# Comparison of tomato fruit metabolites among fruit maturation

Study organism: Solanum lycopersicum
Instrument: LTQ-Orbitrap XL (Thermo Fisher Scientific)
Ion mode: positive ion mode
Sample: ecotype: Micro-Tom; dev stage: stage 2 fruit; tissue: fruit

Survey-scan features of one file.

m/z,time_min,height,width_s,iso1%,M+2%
442.280,23.50,9.0e4,13,30,-
576.389,23.50,7.6e4,16,42,-
525.286,23.50,7.1e4,18,47,-
923.282,23.52,3.0e5,11,49,14
178.086,23.52,3.9e4,187,-,-
690.344,23.55,1.5e5,9,59,-
1362.654,23.55,8.8e4,11,80,37
889.479,23.55,7.1e4,11,66,-
906.506,23.55,5.9e4,11,53,-
672.825,23.55,4.7e4,11,91,-
871.469,23.55,4.4e4,11,50,-
318.191,23.55,4.4e4,136,-,-
709.416,23.55,4.3e4,11,-,-
727.426,23.55,4.0e4,9,-,-
847.229,23.59,1.9e5,9,38,-
314.139,23.62,2.5e5,15,17,-
501.139,23.65,6.4e4,13,-,-
125.986,23.68,6.4e4,168,-,-
132.004,23.68,5.3e4,137,-,-
155.003,23.68,3.8e4,229,-,-
158.003,23.71,1.7e5,265,-,-
182.985,23.71,1.3e5,167,-,-
608.268,23.71,7.5e4,133,-,-
431.315,23.71,5.8e4,13,-,-
235.176,23.71,5.2e4,23,-,-
624.265,23.71,4.6e4,13,-,-
306.191,23.71,4.2e4,77,-,-
327.487,23.71,3.9e4,15,-,-
1103.703,23.75,4.1e4,124,-,-
638.281,23.78,2.9e5,11,31,-
530.259,23.78,5.8e4,11,-,-
362.217,23.78,3.8e4,128,-,-
113.964,23.84,3.8e4,169,-,-
1136.585,23.87,9.8e4,11,61,-
680.437,23.90,3.0e5,11,40,8
577.309,23.90,2.5e5,11,55,-
518.384,23.90,5.8e4,11,-,-
607.265,23.93,1.8e5,266,-,-
1101.696,23.93,1.5e5,153,-,-
1119.726,23.93,1.2e5,133,-,-
